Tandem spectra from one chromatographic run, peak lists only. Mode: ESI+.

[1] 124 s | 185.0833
Dominant, over 60% at m/z 141.9578; 170.0617; 185.0817.
Major, 25 to 60% at m/z 97.9678; 113.9596; 120.0883; 122.9711; 125.0667; 127.0362; 142.9588; 155.0346; 155.1115; 156.0697; 159.9648; 165.0487; 166.0910; 183.0592; 183.1085.

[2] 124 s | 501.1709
Dominant, over 60% at m/z 172.0659; 181.0482; 201.0619; 212.0864; 311.3658; 321.2014; 346.0723; 369.1048; 439.1606; 442.9683; 491.4757; 499.1381.
Major, 25 to 60% at m/z 133.0867; 155.0495; 334.0572; 412.1712; 428.1782; 440.8973.

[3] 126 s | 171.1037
Dominant, over 60% at m/z 119.0024; 132.0074; 136.0253; 141.0568; 144.1080; 148.0188; 155.0348; 155.0667; 169.0510.

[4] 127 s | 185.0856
Dominant, over 60% at m/z 153.0516.
Major, 25 to 60% at m/z 110.0358; 113.9615; 125.0586; 139.0336; 139.9879; 141.9597; 144.9884; 154.0598; 167.1028; 183.0956.
Minor, 5 to 25% at m/z 98.9662; 99.1088; 109.0277; 142.0321; 144.1389; 150.9656; 170.0562.

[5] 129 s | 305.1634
Dominant, over 60% at m/z 111.0423; 137.0569.
Major, 25 to 60% at m/z 97.0238; 156.0819; 170.0745; 172.1441; 195.0820; 201.0250; 214.0454; 214.8556; 226.0628; 231.1328; 259.0213; 259.0633; 259.2135; 273.1053; 280.9156; 285.1274.

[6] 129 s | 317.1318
Dominant, over 60% at m/z 102.0910; 159.0848; 194.0537; 197.0772; 315.2207.
Major, 25 to 60% at m/z 139.0480; 149.0228; 160.0880; 170.0460; 179.0240; 205.0974; 209.0854; 249.1150; 251.0972; 251.1489; 258.8676; 263.0889; 267.0548.

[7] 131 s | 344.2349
Dominant, over 60% at m/z 185.0807; 327.2006.
Major, 25 to 60% at m/z 110.0359; 133.0821; 154.0622; 163.0783; 164.0454; 214.1329; 265.1721; 283.1618; 327.0918; 327.2394.
Minor, 5 to 25% at m/z 131.0056; 153.0557; 273.1812; 295.0692; 326.0201; 327.3294.

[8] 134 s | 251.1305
Dominant, over 60% at m/z 104.9440; 123.0484; 135.1217; 149.0959; 156.0822; 157.9525; 167.0311; 174.9233; 190.9158; 191.0698; 193.0750; 193.2409; 201.8303; 203.0706; 204.0757; 209.1101; 215.1273; 232.9582.

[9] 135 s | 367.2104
Dominant, over 60% at m/z 137.9609; 141.9823; 145.0603; 154.8709; 167.0781; 168.0690; 201.0080; 282.0039; 330.2050; 335.1452; 365.1270; 365.1546; 365.1780; 367.2098.
Major, 25 to 60% at m/z 193.0442; 306.9703; 333.1299; 365.1398.

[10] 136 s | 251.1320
Dominant, over 60% at m/z 158.0472; 191.0501; 193.0828; 194.0021; 195.0401; 206.0731; 208.0663; 217.1075; 218.1292; 219.1120; 223.1010; 229.0647; 231.0691; 232.0649; 233.0731; 235.0979; 249.0928; 249.1368.

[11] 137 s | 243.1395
Dominant, over 60% at m/z 132.0993; 197.1247; 241.0986.
Major, 25 to 60% at m/z 109.0631; 127.0855; 129.0652; 172.1311; 181.0803; 187.0825; 187.1451; 193.1190; 198.1209; 199.1362; 213.1322; 215.1971; 223.0954; 223.1637; 225.0735.

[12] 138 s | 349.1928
Dominant, over 60% at m/z 153.0524.
Major, 25 to 60% at m/z 124.0460; 124.9364; 125.0597; 127.0429; 132.0555; 156.0795; 170.0577; 185.0771; 186.0887; 187.1043; 211.0777; 212.0759; 215.1069; 249.0994; 268.0638; 281.0792; 312.1436.

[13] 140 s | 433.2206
Dominant, over 60% at m/z 153.0141; 221.0223; 229.0830; 253.1297; 257.1446; 321.0912; 363.0729; 373.1175; 376.9803; 378.1095; 392.8080; 411.7791; 414.2422; 416.2740; 431.1562.
Major, 25 to 60% at m/z 137.0508; 193.0830; 303.1227.

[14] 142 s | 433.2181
Dominant, over 60% at m/z 116.0830; 158.0646; 175.0360; 185.0489; 197.0519; 235.0900; 268.0864; 284.1253; 298.1189; 302.1320; 303.8364; 334.0710; 335.7718; 339.9126; 349.1511; 414.2456; 430.7466; 431.2528.

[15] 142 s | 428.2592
Dominant, over 60% at m/z 411.2190.
Major, 25 to 60% at m/z 110.0712; 117.0284; 133.0542; 137.0529; 145.1776; 155.0665; 164.9282; 199.1836; 203.9586; 229.1128; 252.1298; 267.1325; 269.2085; 295.1215; 322.1572; 356.2186; 412.2279.

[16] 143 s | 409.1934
Dominant, over 60% at m/z 131.0625; 199.0884; 252.1397; 281.1192; 296.9796; 365.1882; 377.2432; 407.1817.
Major, 25 to 60% at m/z 175.0916; 208.0378; 229.0499; 277.0961; 277.1359; 277.1591; 287.1642; 349.1108; 351.2149; 368.2245.

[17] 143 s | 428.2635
Dominant, over 60% at m/z 411.2191.
Major, 25 to 60% at m/z 159.1777; 205.0290; 207.7710; 211.1466; 217.0872; 241.1294; 281.1325; 291.0760; 292.1534; 297.1203; 305.1565; 323.1694; 345.1323; 361.7734; 411.2744; 412.2279; 426.1624.

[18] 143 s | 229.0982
Dominant, over 60% at m/z 104.0549; 135.0869; 151.0388; 153.0895; 167.0875; 169.1130; 171.1325; 182.0778; 183.1024; 186.9981.
Major, 25 to 60% at m/z 95.0598; 115.0754; 128.9499; 159.9646; 190.9541; 191.1769; 211.1319; 227.0915.

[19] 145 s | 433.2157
Dominant, over 60% at m/z 144.0268; 209.0784; 219.0534; 244.0868; 279.1840; 371.2384.
Major, 25 to 60% at m/z 107.0132; 112.0407; 188.1130; 243.1270; 281.1294; 306.8940; 362.1978; 366.1856; 373.1957; 415.2395; 431.1483; 431.2929.

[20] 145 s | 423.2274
Dominant, over 60% at m/z 150.1816; 159.0825; 237.0798; 239.0512; 345.1029; 353.1685; 359.6683; 366.0447; 420.1855.
Major, 25 to 60% at m/z 225.0945; 249.1686; 265.1040; 291.0796; 305.1498; 307.1102; 316.8823; 363.2021; 370.9653.

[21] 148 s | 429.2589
Dominant, over 60% at m/z 411.2210.
Major, 25 to 60% at m/z 364.1736; 413.2383.
Minor, 5 to 25% at m/z 89.0609; 108.8637; 199.0688; 203.2491; 237.0215; 261.1410; 267.0614; 268.0803; 321.0620; 337.1194; 368.2295; 370.1912; 409.0537; 412.2219; 414.2301.

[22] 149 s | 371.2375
Dominant, over 60% at m/z 116.0660; 133.0873; 136.0625; 144.9957; 177.1127; 182.0779; 194.1076; 210.0347; 221.1359; 234.1136; 249.1120; 264.8868; 279.1639; 283.1985; 300.0916; 313.1803; 369.1848; 369.2269.

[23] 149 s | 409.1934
Dominant, over 60% at m/z 149.0982; 209.0754; 268.0999; 291.0115; 407.1853.
Major, 25 to 60% at m/z 104.0407; 124.0371; 169.0432; 191.0668; 237.1134; 256.0958; 262.1601; 268.0705; 278.2137; 322.1684; 349.2693; 391.1531; 394.1660.

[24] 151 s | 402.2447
Dominant, over 60% at m/z 385.2054.
Major, 25 to 60% at m/z 103.0463; 179.0399; 187.0688; 191.0943; 193.0553; 229.1101; 231.0844; 251.0852; 273.1185; 276.8708; 357.1287; 365.0171; 365.2300; 372.1696; 386.2007; 400.1985.
Minor, 5 to 25% at m/z 264.0000.

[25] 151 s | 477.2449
Dominant, over 60% at m/z 137.0647; 160.9931; 205.0830; 229.1160; 231.0964; 272.2672; 281.1490; 291.1301; 307.0470; 307.1153; 310.0253; 344.1382; 346.1828; 387.1014; 387.1797; 394.9642; 458.2516; 474.5358.

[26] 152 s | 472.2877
Dominant, over 60% at m/z 455.2496.
Minor, 5 to 25% at m/z 138.0521; 177.1065; 181.8415; 200.0991; 225.0673; 234.0860; 247.1243; 285.0668; 287.1437; 299.0545; 301.0471; 353.9388; 367.1988; 431.3088; 456.2482; 456.2820; 470.2450.

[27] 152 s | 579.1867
Dominant, over 60% at m/z 133.9765; 206.9769; 242.8226; 280.0822; 312.1419; 337.1081; 387.2541; 415.0889; 439.1141; 458.2004; 468.1930; 483.1716; 491.1617; 493.5684; 507.5447; 511.2458; 576.3231; 576.6337.

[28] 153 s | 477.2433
Dominant, over 60% at m/z 149.0980; 155.1037; 225.0732; 262.1373; 263.0790; 284.0898; 297.0514; 315.0317; 349.1067; 366.8937; 371.0912; 385.1108; 395.2332; 398.0790; 405.0781; 405.2143; 457.2423; 458.2472.

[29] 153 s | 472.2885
Dominant, over 60% at m/z 455.2472.
Major, 25 to 60% at m/z 261.1265; 456.2439.
Minor, 5 to 25% at m/z 111.0380; 136.1227; 195.1152; 200.1370; 204.0952; 209.0780; 224.9777; 313.1447; 315.1165; 329.1533; 360.0944; 428.2268; 457.2468; 469.1881; 470.1632.

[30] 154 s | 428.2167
Dominant, over 60% at m/z 184.0730; 265.1408; 411.2251.
Major, 25 to 60% at m/z 159.0847; 185.0815; 197.9862; 276.6952; 277.1489; 323.0224; 380.1940; 384.1468; 384.2443; 399.1479; 409.2223; 415.2525; 424.1799; 425.1231; 425.2175.

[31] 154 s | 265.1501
Dominant, over 60% at m/z 80.1117; 105.0033; 105.0683; 121.0957; 139.0736; 159.1200; 163.1112; 171.9666; 174.0398; 187.0716; 199.0126; 205.0794; 212.0730; 237.0766; 246.2118; 246.2524; 249.1234; 263.1374.

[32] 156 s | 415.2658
Dominant, over 60% at m/z 134.0573; 145.0653; 182.0458; 201.1663; 213.1062; 213.1643; 221.1409; 227.1265; 239.1435; 259.0856; 268.0349; 283.1781; 299.1479; 326.1567; 333.0794; 371.2274; 397.2465; 413.2103.

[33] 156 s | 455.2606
Dominant, over 60% at m/z 93.0679; 130.0552; 133.1051; 137.0579; 155.0718; 169.0873; 177.1137; 195.1239; 201.0083; 202.0564; 261.1237; 283.1570; 305.1520; 305.1822; 327.1779; 376.1388; 413.1091; 453.2127.

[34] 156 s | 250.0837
Dominant, over 60% at m/z 84.9825; 114.8792; 143.1017; 153.0906; 156.0721; 158.9595; 162.0607; 191.0945; 192.9753; 205.9164; 221.0166; 223.0568; 224.1162; 234.0376; 248.1393.
Major, 25 to 60% at m/z 154.9875; 221.0728; 233.0765.

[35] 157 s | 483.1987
Dominant, over 60% at m/z 127.0922; 131.0033; 137.0564; 150.0597; 179.0826; 194.0697; 255.1444; 267.1200; 289.9702; 315.1189; 317.1019; 329.0878; 371.2029; 443.1482.
Major, 25 to 60% at m/z 133.0499; 148.0551; 381.1186; 390.0283.

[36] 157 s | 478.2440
Dominant, over 60% at m/z 110.0643; 117.0307; 127.0361; 133.0508; 137.0564; 169.0535; 217.1517; 290.0855; 315.1228; 391.1532; 455.9969.
Major, 25 to 60% at m/z 149.0545; 195.0963; 204.1068; 227.1084; 255.0872; 257.1128; 357.6555.

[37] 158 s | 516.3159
Dominant, over 60% at m/z 499.2736.
Major, 25 to 60% at m/z 133.0822.
Minor, 5 to 25% at m/z 148.0890; 207.1719; 228.0841; 231.0028; 267.1590; 298.9963; 331.1679; 333.0720; 378.0709; 381.2002; 411.2281; 452.2267; 480.0319; 491.7799; 500.2718; 500.7130.

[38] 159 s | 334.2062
Dominant, over 60% at m/z 160.1291; 175.0680; 247.1653.
Major, 25 to 60% at m/z 109.0382; 115.9503; 161.1398; 163.0325; 199.0548; 200.0332; 208.1671; 215.1275; 248.1644; 257.1447; 273.1516; 298.1745; 299.1719; 316.1855; 319.0936.

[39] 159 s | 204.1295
Dominant, over 60% at m/z 158.1169.
Minor, 5 to 25% at m/z 96.9689; 128.9500; 132.1035; 132.9650; 136.8949; 144.9862; 159.1184; 163.0706; 163.9358; 186.1125; 187.1289; 188.0174; 188.0720; 202.0055; 202.1781; 204.1284.

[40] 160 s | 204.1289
Dominant, over 60% at m/z 158.1165.
Major, 25 to 60% at m/z 159.1234; 167.0439; 193.0472.
Minor, 5 to 25% at m/z 79.1103; 109.0985; 143.1088; 156.9710; 157.9324; 158.8642; 158.9996; 159.0247; 159.0900; 186.1175; 187.0990.
Trace, up to 5% at m/z 166.1141.

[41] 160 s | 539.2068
Dominant, over 60% at m/z 137.0626; 148.1836; 203.0705; 270.1729; 282.0678; 295.1190; 345.1325; 356.9748; 484.1090; 492.1377; 521.7850; 527.3093; 536.2415; 537.2261.
Major, 25 to 60% at m/z 175.9301; 181.0509; 343.1220; 361.2061.

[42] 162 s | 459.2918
Dominant, over 60% at m/z 133.0801; 159.0698; 192.0392; 216.1177; 221.0786; 222.1363; 223.1548; 247.1589; 324.1254; 328.2120; 353.2169; 371.1568; 435.6683.
Major, 25 to 60% at m/z 130.0415; 185.1196; 239.1372; 309.1957; 411.2382.

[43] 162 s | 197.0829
Dominant, over 60% at m/z 98.0202; 106.0641; 143.0230; 152.9698; 153.0443; 155.0717; 177.0060; 195.0626; 195.1132.
Major, 25 to 60% at m/z 185.0303.
Minor, 5 to 25% at m/z 195.2072.

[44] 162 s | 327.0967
Dominant, over 60% at m/z 175.0400.
Major, 25 to 60% at m/z 91.0515; 122.9931; 140.0469; 155.0667; 165.0205; 181.0481; 185.1684; 192.1881; 203.0420; 213.0363; 229.0620; 244.1333; 265.1298; 285.2721; 291.1474; 309.0697; 325.1711.

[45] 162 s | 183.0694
Dominant, over 60% at m/z 155.0681.
Major, 25 to 60% at m/z 86.0258; 97.9670; 99.0415; 105.1377; 121.0322; 121.1023; 123.0444; 125.0254; 125.0921; 141.9556; 153.0536; 166.9615; 181.0470; 181.0856.
Minor, 5 to 25% at m/z 122.9512; 147.0398; 153.0215.

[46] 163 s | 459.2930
Dominant, over 60% at m/z 133.0835.
Major, 25 to 60% at m/z 131.0648; 147.0495; 177.1070; 211.0541.
Minor, 5 to 25% at m/z 118.9352; 178.1122; 229.1584; 250.1024; 260.7057; 262.1021; 309.1887; 330.1835; 345.0880; 353.2296; 398.2383; 444.2422; 448.8679.

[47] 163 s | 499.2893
Dominant, over 60% at m/z 497.2345.
Major, 25 to 60% at m/z 111.0432; 256.1659; 267.1592.
Minor, 5 to 25% at m/z 110.0672; 134.0895; 159.0924; 199.0941; 251.1263; 253.1393; 256.1181; 257.1383; 265.1006; 271.1070; 283.0445; 306.1656; 311.1725; 481.2710.

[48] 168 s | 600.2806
Dominant, over 60% at m/z 249.1123.
Major, 25 to 60% at m/z 267.1191.
Minor, 5 to 25% at m/z 125.8702; 159.0757; 177.0538; 193.0859; 250.1155; 250.2064; 257.1799; 268.1297; 295.0966; 373.1227; 405.1790; 421.1488; 499.2715; 519.9183; 587.3198; 588.3494.

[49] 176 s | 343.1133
Dominant, over 60% at m/z 181.0479.
Major, 25 to 60% at m/z 325.0912.
Minor, 5 to 25% at m/z 115.0200; 123.0438; 140.0482; 142.0228; 142.1035; 155.0693; 171.0728; 181.0857; 182.0479; 183.0595; 199.0577; 211.0745; 291.0559; 311.1902; 313.1100; 327.2106.

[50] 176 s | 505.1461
Dominant, over 60% at m/z 209.1549; 243.0432; 267.1234; 378.1292; 391.2046.
Major, 25 to 60% at m/z 177.0829; 182.0807; 210.1489; 213.1846; 248.7165; 261.0433; 278.6921; 410.7664; 453.0907; 462.1116; 486.5379; 499.7251; 503.1824.

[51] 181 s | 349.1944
Dominant, over 60% at m/z 338.1928; 347.1689.
Major, 25 to 60% at m/z 133.0849; 163.0678; 163.0957; 196.0949; 197.1063; 208.8248; 210.1124; 219.1208; 241.1273; 252.1202; 274.1367; 285.1608; 294.1634; 301.0921; 327.6674; 338.6978.

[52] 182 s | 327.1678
Dominant, over 60% at m/z 137.0587.
Major, 25 to 60% at m/z 103.0523; 122.0353; 123.0393; 144.0529; 144.0768; 146.0921; 155.0988; 179.0638; 180.1039; 187.1449; 201.0587; 231.1356; 249.2656; 267.1521; 282.0940; 292.1190; 325.2010.

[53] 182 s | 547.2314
Dominant, over 60% at m/z 285.1291.
Minor, 5 to 25% at m/z 121.0978; 137.0553; 151.1145; 240.0028; 267.1512; 268.9964; 273.3189; 285.0189; 301.0911; 337.1299; 390.7985; 418.2085; 487.4593; 517.2978; 519.4954; 544.7941; 545.2637.

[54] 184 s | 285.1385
Dominant, over 60% at m/z 163.9206; 196.1118; 209.1156; 223.0893; 262.2277; 283.1541.
Major, 25 to 60% at m/z 130.0460; 161.9820; 169.0845; 185.0166; 187.0661; 199.0715; 207.2033; 224.1428; 230.1384; 243.2260; 265.2463; 268.1840.

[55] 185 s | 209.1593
Dominant, over 60% at m/z 103.0503; 121.0059; 121.0672; 123.0990; 124.0813; 127.0316; 133.0934; 151.0748; 177.0456; 195.1125; 199.0996.
Major, 25 to 60% at m/z 117.0306; 118.0361; 153.0732; 169.1932; 181.0507; 191.0723.

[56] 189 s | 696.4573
Dominant, over 60% at m/z 457.0086; 615.2327; 646.3582; 679.4163.
Major, 25 to 60% at m/z 106.8896; 131.0647; 197.0465; 201.0080; 213.0827; 309.1430; 323.1423; 395.2131; 403.2379; 415.2593; 507.1280; 523.7046; 545.3660; 582.7960.

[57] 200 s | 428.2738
Dominant, over 60% at m/z 133.0841; 177.1153; 199.1208; 221.1357; 243.1503.
Major, 25 to 60% at m/z 155.0950; 265.1637; 384.2355; 426.2712.
Minor, 5 to 25% at m/z 102.0668; 168.1067; 197.1081; 244.1582; 287.1760; 288.1836; 362.7251; 405.7517; 405.8519.

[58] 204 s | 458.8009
Dominant, over 60% at m/z 133.0835; 199.1276; 221.1317; 232.1301; 261.1351; 437.2379; 451.9047; 457.1385.
Major, 25 to 60% at m/z 210.1186; 263.1502; 265.1685; 276.1428; 417.2611; 426.1499; 444.9174; 450.2795; 452.2348; 457.2375.

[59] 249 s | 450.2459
Dominant, over 60% at m/z 433.2055.
Minor, 5 to 25% at m/z 155.0691; 434.2067.
Trace, up to 5% at m/z 111.0426; 119.0913; 127.0748; 133.0853; 146.0889; 151.0704; 235.7879; 286.0788; 293.1640; 335.1701; 339.2195; 358.1669; 389.1771; 407.1874; 435.2080.

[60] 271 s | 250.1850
Dominant, over 60% at m/z 189.0143; 199.1273; 206.1072; 218.0878; 242.8658; 243.1170.
Major, 25 to 60% at m/z 233.0759; 248.1261.

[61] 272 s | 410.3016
Dominant, over 60% at m/z 91.0551; 115.0710; 124.0745; 128.0766; 152.1436; 164.0680; 205.0885; 209.9911; 303.1325; 323.2296; 345.0651; 357.2469; 362.1363; 389.2261; 393.2689; 399.1435; 403.8050; 403.8650.

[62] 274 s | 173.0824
Dominant, over 60% at m/z 99.0988; 130.9893; 133.0060.
Major, 25 to 60% at m/z 100.8978; 131.9980; 171.1400.

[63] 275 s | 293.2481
Dominant, over 60% at m/z 160.1319.
Minor, 5 to 25% at m/z 95.8549; 154.9178; 159.0745; 159.9970; 161.0636; 161.1369; 162.0578; 162.1237; 172.9464; 211.0855; 233.1397; 241.1939; 249.1429; 268.2101; 274.2209; 277.1818; 291.1943.

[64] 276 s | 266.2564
Dominant, over 60% at m/z 149.0080; 155.1457; 174.9912; 177.0057; 193.0025; 193.1241; 195.0733; 218.0114; 237.0302; 247.0645; 249.1397; 251.1668; 252.1234; 264.1612.
Major, 25 to 60% at m/z 87.1145; 172.1804; 176.1092; 246.2113.

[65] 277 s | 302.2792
Dominant, over 60% at m/z 266.2447.
Major, 25 to 60% at m/z 183.1729; 236.2419; 267.2474.
Minor, 5 to 25% at m/z 109.0629; 131.0008; 145.0961; 174.0526; 185.9542; 195.1012; 219.1678; 226.1522; 237.2264; 249.2403; 256.1176; 258.1984; 281.2455; 302.2808.

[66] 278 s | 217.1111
Dominant, over 60% at m/z 133.9233; 156.9705; 171.0827; 173.0746; 174.1261; 177.0083; 177.0895; 194.0074; 196.0836.
Major, 25 to 60% at m/z 130.9984; 215.1557.
Minor, 5 to 25% at m/z 74.9653.

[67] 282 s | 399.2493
Dominant, over 60% at m/z 193.0607; 230.2137; 246.0522; 275.1381; 311.1685; 324.6661; 353.1640; 356.2037.
Major, 25 to 60% at m/z 134.9942; 140.0656; 229.1309; 245.1290; 343.1308; 365.1916; 365.2334; 374.1490; 382.1405; 397.1860.

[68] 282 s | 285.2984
Dominant, over 60% at m/z 240.2297.
Major, 25 to 60% at m/z 241.2326.
Minor, 5 to 25% at m/z 95.0829; 103.0927; 125.0986; 158.9642; 183.0564; 184.2026; 195.9973; 206.2417; 215.0479; 218.9941; 227.0600; 237.8614; 239.8576; 265.2202; 280.0987; 283.1512.

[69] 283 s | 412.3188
Dominant, over 60% at m/z 151.0362; 155.0987; 160.1281; 223.1441; 236.0845; 270.1040; 285.1204; 377.2311; 405.1220; 410.3220.
Major, 25 to 60% at m/z 119.0870; 129.0673; 189.1239; 190.1297; 241.0735; 242.0447; 301.1747; 351.2107.

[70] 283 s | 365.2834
Dominant, over 60% at m/z 98.9820; 167.0667; 215.0304; 254.1024; 262.2081; 309.2302; 339.3076.
Major, 25 to 60% at m/z 164.1088; 180.9408; 200.0441; 240.1597; 240.2259; 305.2465; 307.2751; 320.2174; 323.0616; 349.2107; 363.2166.

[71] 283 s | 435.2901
Dominant, over 60% at m/z 177.1090; 374.0913; 433.2397.
Major, 25 to 60% at m/z 123.0437; 178.8321; 190.1077; 192.9749; 193.0911; 200.1285; 213.0709; 219.1591; 289.1604; 294.1702; 299.6845; 333.1986; 415.2387; 433.0959; 433.2793.

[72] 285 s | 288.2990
Dominant, over 60% at m/z 254.2486; 272.2629.
Major, 25 to 60% at m/z 203.0982; 215.0010; 237.2140; 245.0229; 271.1891; 273.2114; 286.2924.
Minor, 5 to 25% at m/z 123.0414; 129.0491; 134.0892; 156.8209; 188.1288; 240.2366; 251.1982; 276.2216; 277.3009.

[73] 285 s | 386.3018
Dominant, over 60% at m/z 113.0538; 139.1014; 167.0665; 177.0532; 192.0663; 226.2059; 255.2709; 279.1400; 287.2074; 303.1913; 324.9967; 327.1700; 351.2477; 366.2416; 384.1961; 384.2399.
Major, 25 to 60% at m/z 171.1139; 362.1512.

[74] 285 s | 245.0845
Dominant, over 60% at m/z 111.0420; 169.0867; 171.1217; 180.0128; 186.0738; 189.0416; 205.0314; 211.0883.
Major, 25 to 60% at m/z 161.0156; 183.1047; 207.0224; 209.1554.
Minor, 5 to 25% at m/z 206.8049.

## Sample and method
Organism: Homo sapiens
Acquired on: maXis
Material: skin swab
Extract: ethanol-water (1:1)
Clinical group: healthy
Method: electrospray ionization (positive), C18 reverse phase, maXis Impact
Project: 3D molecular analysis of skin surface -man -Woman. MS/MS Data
